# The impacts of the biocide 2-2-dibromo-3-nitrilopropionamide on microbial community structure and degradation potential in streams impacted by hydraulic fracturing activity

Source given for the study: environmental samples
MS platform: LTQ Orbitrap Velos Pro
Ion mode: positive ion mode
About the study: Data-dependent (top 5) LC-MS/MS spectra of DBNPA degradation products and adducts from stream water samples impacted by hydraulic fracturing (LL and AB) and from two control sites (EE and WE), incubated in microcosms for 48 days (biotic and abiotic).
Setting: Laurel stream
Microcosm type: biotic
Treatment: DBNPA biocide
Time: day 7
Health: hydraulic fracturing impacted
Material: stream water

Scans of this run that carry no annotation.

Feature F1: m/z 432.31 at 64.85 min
267.1227 | 16
281.1029 | 2
312.2977 | 4
320.9202 | 3
322.9160 | 2
369.1693 | 2
386.0875 | 5
387.0904 | 34
387.1738 | 19
387.1944 | 100
414.0796 | 13
418.0865 | 8

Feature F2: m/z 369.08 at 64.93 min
210.1489 | 3
242.1751 | 2
322.0347 | 2
337.2123 | 33
350.0661 | 100
351.0694 | 83

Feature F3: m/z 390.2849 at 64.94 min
113.9056 | 4
121.0706 | 3
155.8071 | 3
188.1812 | 3
232.9508 | 3
239.2580 | 4
245.0378 | 3
271.7654 | 4
273.8359 | 3
294.7208 | 4
302.1594 | 3
308.9794 | 3
327.2167 | 73
337.3463 | 3
345.2271 | 100
369.0425 | 4
372.0471 | 3
372.0979 | 5
372.2467 | 28
380.8063 | 11
381.3081 | 4
383.2111 | 4

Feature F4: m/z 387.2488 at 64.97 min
227.1755 | 3
228.1595 | 3
242.1751 | 2
331.1305 | 3
337.2122 | 34
355.2228 | 31
369.0803 | 3
369.2382 | 100

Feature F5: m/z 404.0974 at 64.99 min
283.2624 | 2
284.2670 | 5
338.2163 | 6
339.2185 | 14
340.2213 | 6
359.0595 | 11
369.2378 | 8
370.2420 | 14
371.2446 | 100
372.2471 | 42
373.0896 | 2
385.2613 | 4
388.1169 | 5

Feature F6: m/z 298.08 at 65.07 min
93.0572 | 4
108.0444 | 8
175.0023 | 3
284.0863 | 3
288.0711 | 6
289.0789 | 100

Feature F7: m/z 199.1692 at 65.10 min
53.0013 | 6
78.0107 | 7
83.0427 | 7
96.0459 | 7
138.9062 | 7
145.0272 | 9
152.1535 | 6
153.0770 | 9
155.1389 | 7
163.0376 | 11
166.1467 | 14
169.1303 | 8
170.1776 | 16
172.0379 | 100
182.1539 | 9
183.7803 | 8
186.0315 | 7
190.0485 | 22

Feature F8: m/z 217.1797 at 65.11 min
54.9573 | 5
67.9716 | 6
73.0707 | 6
82.1036 | 6
93.8952 | 7
103.0465 | 7
111.0803 | 6
148.8517 | 7
153.1396 | 6
155.0703 | 100
156.0635 | 8
158.1423 | 7
159.1804 | 7
173.0809 | 50
174.0538 | 30
199.0966 | 43

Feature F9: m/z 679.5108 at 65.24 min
209.1662 | 6
210.1502 | 3
226.1927 | 3
326.2822 | 7
336.2301 | 12
337.2143 | 3
417.3251 | 2
435.3358 | 23
436.3197 | 6
452.3623 | 12
453.3459 | 5
552.4513 | 4
562.3993 | 8
569.4781 | 4
643.4946 | 7
661.5051 | 100
662.5084 | 43
679.5149 | 3

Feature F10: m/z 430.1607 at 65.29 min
117.0114 | 3
128.9557 | 2
132.9259 | 2
185.9951 | 2
214.1907 | 3
219.7437 | 2
223.9724 | 2
249.1115 | 5
261.0222 | 2
311.2945 | 67
320.9207 | 4
328.0360 | 3
334.1645 | 2
368.0760 | 14
381.9478 | 3
385.1033 | 100
385.2069 | 4
385.2424 | 13
402.0611 | 7
412.0467 | 7
413.0518 | 4
413.0760 | 4

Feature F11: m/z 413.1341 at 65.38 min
342.0955 | 3
368.0766 | 12
369.0800 | 100
396.0693 | 17
396.1274 | 11
396.4184 | 6
397.0717 | 3

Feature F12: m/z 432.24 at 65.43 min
267.1228 | 100
312.2976 | 4
369.1697 | 9
386.0877 | 4
387.0904 | 33
387.1781 | 56
387.1974 | 24
396.0504 | 2
414.0795 | 8
418.0872 | 6

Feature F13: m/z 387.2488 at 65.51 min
337.2123 | 4
338.2157 | 20
355.2228 | 7
356.2263 | 28
369.2384 | 23
370.2420 | 100

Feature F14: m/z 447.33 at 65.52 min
126.0412 | 4
136.9650 | 3
152.9492 | 4
172.7978 | 3
212.9626 | 3
251.1696 | 5
273.8578 | 4
341.9373 | 4
384.0709 | 7
391.1074 | 100
403.4938 | 4
429.0694 | 10
442.7684 | 4

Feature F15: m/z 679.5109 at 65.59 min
209.1665 | 6
210.1505 | 3
226.1931 | 3
309.2560 | 2
326.2827 | 8
336.2307 | 14
337.2148 | 4
417.3257 | 2
435.3365 | 24
436.3204 | 8
452.3631 | 16
453.3466 | 5
552.4523 | 4
561.4165 | 2
562.4001 | 9
569.4792 | 4
643.4958 | 10
644.4998 | 2
661.5063 | 100
662.5096 | 36
663.5142 | 3
679.5162 | 32

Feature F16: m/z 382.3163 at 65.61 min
103.0754 | 100
119.0705 | 3
175.1329 | 32
242.1750 | 3
337.2235 | 2
337.2584 | 7
338.3055 | 10
350.0659 | 13
364.0815 | 7

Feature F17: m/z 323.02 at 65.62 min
223.0389 | 2
251.0339 | 18
295.0237 | 23
304.0240 | 100
305.0275 | 21
323.0186 | 24

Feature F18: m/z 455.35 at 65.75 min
209.1651 | 19
210.1490 | 5
210.1684 | 19
211.1523 | 4
226.1916 | 6
227.1950 | 6
327.2840 | 3
336.2286 | 7
337.2319 | 18
338.2345 | 3
418.3261 | 6
436.3365 | 100
437.3395 | 21

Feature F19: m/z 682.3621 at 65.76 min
209.1650 | 2
337.2321 | 3
338.2345 | 2
435.3333 | 3
436.3369 | 9
437.3398 | 10
564.4027 | 2
581.2434 | 3
637.3060 | 55
645.4978 | 4
663.5078 | 100
664.5105 | 17

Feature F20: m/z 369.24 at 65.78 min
210.1489 | 9
227.1754 | 3
228.1595 | 4
242.1750 | 5
337.2122 | 90
350.0660 | 12
351.0692 | 100

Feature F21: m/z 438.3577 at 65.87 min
209.1647 | 8
210.1687 | 22
211.1518 | 15
211.1710 | 8
212.1565 | 11
226.1915 | 26
227.1949 | 34
228.1988 | 17
337.2318 | 49
338.2347 | 100
339.2368 | 27
367.0714 | 11
393.3099 | 43
395.1263 | 7
410.0771 | 26
411.0614 | 21
411.0984 | 21
412.0817 | 74
419.3293 | 38
420.0978 | 21
420.3297 | 12
421.0446 | 11

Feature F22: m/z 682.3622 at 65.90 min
337.2318 | 2
436.3365 | 4
437.3396 | 6
438.3430 | 5
637.3090 | 2
638.3092 | 32
646.5016 | 3
662.5052 | 6
663.5048 | 2
664.5106 | 100
665.5133 | 14

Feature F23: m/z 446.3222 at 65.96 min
205.8153 | 3
236.9080 | 3
262.8575 | 3
262.8654 | 3
266.9214 | 3
276.9429 | 3
291.7009 | 3
297.1249 | 11
335.0801 | 5
342.0278 | 4
353.1877 | 100
383.0876 | 8
383.2412 | 6
383.2803 | 5
383.3177 | 4
391.1438 | 92
394.7828 | 3
401.1955 | 20
401.2917 | 4
411.0841 | 6
428.0417 | 6
434.8524 | 3

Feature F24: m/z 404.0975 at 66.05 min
284.2674 | 2
311.2350 | 2
337.2111 | 5
338.2153 | 9
339.2191 | 12
340.2210 | 14
359.0592 | 8
369.2381 | 7
370.2419 | 21
371.2445 | 100
372.2469 | 93
373.0925 | 2
385.2592 | 4
386.0659 | 3
386.0813 | 2
386.2624 | 4
386.3094 | 3
388.1162 | 4
389.1178 | 3

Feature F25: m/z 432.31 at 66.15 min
220.0495 | 3
255.2265 | 3
267.1226 | 20
271.9680 | 3
311.2950 | 5
313.1984 | 2
314.9724 | 2
315.8616 | 2
320.9183 | 6
322.9157 | 3
368.8120 | 3
385.1505 | 3
386.0880 | 11
387.0906 | 100
387.1760 | 39
387.1956 | 66
396.0496 | 5
397.2918 | 3
404.0718 | 4
414.0793 | 19
418.0867 | 21
419.0917 | 3

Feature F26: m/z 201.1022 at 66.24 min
60.0706 | 4
64.0563 | 3
93.0044 | 3
94.0650 | 5
95.0972 | 3
98.9761 | 3
104.8690 | 4
108.0443 | 100
109.9823 | 3
115.1228 | 5
122.1385 | 3
128.1433 | 45
153.0347 | 4
165.0330 | 6
174.0333 | 33
183.1160 | 7
192.0441 | 8

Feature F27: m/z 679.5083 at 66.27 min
209.1658 | 10
210.1497 | 5
226.1923 | 5
326.2815 | 11
336.2294 | 20
337.2137 | 5
435.3348 | 39
436.3191 | 12
436.3371 | 9
452.3614 | 23
453.3446 | 8
453.3654 | 6
552.4501 | 4
562.3976 | 14
563.4020 | 5
569.4771 | 6
643.4936 | 13
644.4973 | 5
661.5038 | 100
662.5070 | 49
663.5107 | 8
679.5134 | 99

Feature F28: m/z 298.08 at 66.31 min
93.0571 | 4
108.0445 | 7
175.0027 | 4
198.2010 | 2
253.1640 | 4
280.0327 | 5
280.2630 | 4
282.1943 | 4
284.0743 | 2
288.0712 | 17
289.0788 | 100
290.0825 | 4

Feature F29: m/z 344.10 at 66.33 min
100.1118 | 3
108.0444 | 8
209.1649 | 100
210.1683 | 13
227.1754 | 43
228.1791 | 5
265.8690 | 4
265.8877 | 2
298.0702 | 4
325.2960 | 14
326.2798 | 14
326.2992 | 4
327.2843 | 3
334.2578 | 8
334.7597 | 6
335.0920 | 7

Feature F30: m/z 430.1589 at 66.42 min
265.1433 | 3
311.2945 | 25
367.2463 | 4
368.0765 | 14
384.0526 | 3
385.1032 | 100
385.2092 | 3
385.2432 | 12
402.0621 | 9
411.3601 | 4
412.0465 | 8
413.0517 | 3

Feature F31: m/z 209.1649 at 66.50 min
83.0855 | 4
96.0807 | 6
98.0965 | 2
100.1121 | 84
110.0601 | 10
122.0602 | 2
127.0867 | 60
139.0866 | 100
192.1385 | 6
209.1645 | 2

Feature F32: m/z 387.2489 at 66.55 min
337.2129 | 3
338.2156 | 20
355.2228 | 5
356.2263 | 26
369.2384 | 16
370.2420 | 100

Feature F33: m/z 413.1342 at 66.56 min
249.1124 | 2
306.0774 | 3
368.0765 | 14
369.0801 | 100
369.1252 | 5
386.0681 | 2
395.0661 | 6
396.0692 | 29
396.1277 | 14
396.4203 | 18
397.0715 | 4

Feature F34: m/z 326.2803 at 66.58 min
100.1121 | 7
101.0499 | 2
182.1540 | 11
182.1907 | 3
183.1449 | 2
192.1387 | 3
199.2169 | 5
209.1649 | 97
210.1490 | 100
227.1755 | 51
246.1269 | 2
294.2064 | 27
308.2200 | 2
308.2697 | 99
309.1799 | 2
309.2536 | 4
309.2713 | 3

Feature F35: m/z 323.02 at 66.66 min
251.0339 | 12
295.0237 | 16
304.0241 | 100
305.0275 | 27
323.0186 | 13

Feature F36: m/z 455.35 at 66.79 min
209.1648 | 18
210.1488 | 4
210.1681 | 17
211.1521 | 4
226.1913 | 6
227.1947 | 6
327.2837 | 3
336.2280 | 7
337.2314 | 19
418.3257 | 6
436.3359 | 100
437.3389 | 17
455.3494 | 6

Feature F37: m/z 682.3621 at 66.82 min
336.2279 | 2
337.2314 | 3
435.3327 | 4
436.3362 | 8
437.3390 | 10
454.3676 | 2
564.4013 | 3
581.2424 | 4
637.3049 | 67
645.4963 | 4
663.5065 | 100
664.5094 | 19

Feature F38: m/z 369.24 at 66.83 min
210.1490 | 9
227.1756 | 3
228.1594 | 4
242.1751 | 6
337.2122 | 100
350.0661 | 20
351.0693 | 100

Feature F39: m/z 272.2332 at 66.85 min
90.9128 | 5
133.9344 | 5
160.1118 | 5
166.8447 | 4
183.0984 | 5
199.2177 | 11
227.0602 | 6
229.0959 | 64
234.1290 | 6
239.1528 | 5
244.2024 | 7
254.2482 | 6
255.1704 | 100
257.1760 | 7

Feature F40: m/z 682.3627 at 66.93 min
337.2326 | 2
436.3369 | 5
437.3399 | 7
438.3429 | 5
565.4033 | 2
582.2463 | 2
637.3082 | 3
638.3090 | 34
662.5039 | 6
663.5073 | 2
664.5103 | 100
665.5132 | 13

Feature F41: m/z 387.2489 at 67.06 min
210.1489 | 3
227.1755 | 4
228.1595 | 4
242.1751 | 3
337.2122 | 43
355.2228 | 32
369.0804 | 2
369.2382 | 100

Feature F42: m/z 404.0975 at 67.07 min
149.0597 | 3
322.7786 | 3
338.2161 | 6
339.2183 | 15
340.2208 | 10
359.0595 | 6
359.1511 | 2
369.2385 | 8
370.2421 | 15
371.2446 | 100
372.2472 | 66
373.0935 | 2
385.2602 | 4
386.2630 | 2
388.1162 | 4

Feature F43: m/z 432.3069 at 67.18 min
139.1120 | 2
267.1230 | 12
304.8945 | 2
320.9182 | 5
322.9163 | 3
351.1969 | 3
369.1644 | 4
369.2097 | 2
369.2635 | 3
386.0867 | 11
387.0904 | 100
387.1772 | 33
387.1961 | 28
396.0507 | 6
397.0544 | 4
414.0797 | 13
418.0874 | 14
419.0902 | 2

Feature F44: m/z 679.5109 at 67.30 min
209.1664 | 7
210.1504 | 3
226.1930 | 3
309.2559 | 2
326.2826 | 8
336.2305 | 13
337.2146 | 3
417.3256 | 2
435.3362 | 26
436.3203 | 7
452.3628 | 14
453.3462 | 6
552.4519 | 4
562.3998 | 9
563.4041 | 2
569.4788 | 4
643.4954 | 8
644.4994 | 2
661.5059 | 100
662.5092 | 46
663.5135 | 4
679.5159 | 19

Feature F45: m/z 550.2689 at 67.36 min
201.1021 | 7
350.0672 | 3
385.1656 | 2
393.0867 | 11
449.1493 | 100
504.3113 | 3
505.1031 | 8
505.2112 | 38
521.9744 | 5
522.1341 | 2
531.3950 | 2
531.4876 | 8
532.0890 | 3
532.1508 | 7

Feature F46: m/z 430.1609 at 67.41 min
167.1526 | 2
183.1266 | 2
263.7606 | 2
297.3165 | 2
303.7452 | 2
311.2946 | 11
320.9185 | 3
323.9000 | 2
346.6646 | 2
358.8906 | 2
368.0770 | 14
385.1032 | 100
385.2433 | 10
402.0633 | 5
412.0464 | 8
413.0758 | 4

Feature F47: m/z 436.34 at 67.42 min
166.1592 | 2
182.1539 | 2
209.1650 | 25
210.1490 | 18
210.1684 | 6
211.1522 | 4
226.1915 | 49
227.1949 | 12
228.1593 | 4
309.2537 | 3
325.2958 | 2
326.2804 | 4
335.2445 | 5
336.2282 | 100
337.2316 | 41
417.3225 | 35
418.3258 | 20

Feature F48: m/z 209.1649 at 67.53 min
82.0651 | 3
83.0855 | 6
84.0806 | 2
96.0808 | 5
100.1121 | 93
110.0601 | 8
127.0867 | 61
139.0867 | 100
192.1382 | 7
209.1645 | 2

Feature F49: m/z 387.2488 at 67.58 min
337.2116 | 3
338.2158 | 20
355.2229 | 6
356.2262 | 26
369.2382 | 15
370.2419 | 100

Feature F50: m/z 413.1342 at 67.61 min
191.9212 | 2
219.1044 | 2
249.1122 | 4
368.0765 | 12
369.0800 | 100
393.0702 | 2
396.0699 | 18
396.1264 | 8
396.4208 | 11
397.0698 | 2

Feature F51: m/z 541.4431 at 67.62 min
140.1022 | 5
140.1452 | 6
161.8578 | 6
165.1207 | 6
201.1025 | 56
205.7799 | 5
248.1592 | 5
251.9680 | 5
281.3323 | 5
282.1654 | 5
293.2282 | 6
344.6636 | 5
368.2775 | 6
448.9108 | 5
448.9224 | 5
453.3443 | 19
488.6562 | 6
496.6620 | 6
521.7785 | 7
523.1138 | 100
524.1186 | 16
529.4322 | 6

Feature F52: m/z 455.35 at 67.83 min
209.1650 | 18
210.1489 | 4
210.1683 | 18
211.1523 | 4
226.1915 | 6
227.1949 | 6
327.2838 | 2
336.2283 | 7
337.2317 | 18
338.2343 | 2
418.3260 | 6
436.3362 | 100
437.3392 | 18

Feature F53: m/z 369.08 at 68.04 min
210.1489 | 4
337.2123 | 41
350.0660 | 100
351.0694 | 77

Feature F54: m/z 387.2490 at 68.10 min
227.1756 | 3
228.1595 | 3
242.1751 | 2
337.2122 | 34
355.2229 | 31
369.0804 | 2
369.2383 | 100

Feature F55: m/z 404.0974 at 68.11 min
269.2735 | 2
329.0420 | 2
338.2136 | 4
339.2189 | 12
340.2201 | 7
359.0591 | 15
369.2393 | 8
370.2421 | 12
371.2444 | 100
372.2467 | 34
385.2606 | 3
386.2619 | 2
389.1187 | 2

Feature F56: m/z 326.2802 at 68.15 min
100.1123 | 7
111.0442 | 2
117.1390 | 3
139.0865 | 3
172.9615 | 3
180.2269 | 3
182.1538 | 8
182.1897 | 4
199.2171 | 6
209.1649 | 100
210.1490 | 94
213.8973 | 3
227.1756 | 44
246.2084 | 3
271.7023 | 2
275.9710 | 3
281.1946 | 3
284.9928 | 3
294.2065 | 21
308.2214 | 8
308.2697 | 92
309.2715 | 6

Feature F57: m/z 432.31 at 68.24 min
126.0475 | 2
143.1615 | 2
178.8485 | 2
228.0112 | 2
239.0986 | 3
255.1273 | 2
267.1228 | 7
365.3143 | 2
374.2242 | 2
386.0871 | 13
387.0905 | 100
387.1769 | 25
387.1966 | 21
388.0829 | 3
389.2462 | 2
391.9646 | 3
396.0505 | 6
414.0797 | 10
418.0874 | 9
419.0879 | 3

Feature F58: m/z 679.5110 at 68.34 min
209.1663 | 6
210.1503 | 3
226.1929 | 3
326.2824 | 7
336.2303 | 12
337.2144 | 3
417.3252 | 2
435.3360 | 24
436.3201 | 6
452.3626 | 12
453.3460 | 6
552.4515 | 4
562.3995 | 8
569.4785 | 4
643.4950 | 8
644.4987 | 2
661.5055 | 100
662.5087 | 44
679.5154 | 5

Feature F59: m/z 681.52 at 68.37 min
209.1654 | 5
210.1686 | 3
226.1919 | 3
326.2809 | 3
327.2844 | 3
336.2288 | 7
337.2322 | 7
418.3264 | 2
435.3340 | 12
436.3373 | 25
437.3205 | 3
437.3400 | 3
452.3604 | 3
453.3643 | 7
454.3472 | 4
553.4521 | 3
563.4003 | 5
570.4791 | 3
644.4948 | 6
662.5055 | 100
663.5086 | 28
681.5189 | 15

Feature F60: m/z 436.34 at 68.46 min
166.1591 | 3
182.1540 | 2
209.1650 | 25
210.1490 | 18
210.1682 | 7
211.1523 | 4
226.1915 | 50
227.1950 | 12
228.1595 | 5
308.2701 | 2
309.2538 | 3
325.2962 | 2
326.2805 | 6
335.2444 | 6
336.2282 | 100
337.2317 | 41
417.3225 | 40
418.3259 | 20
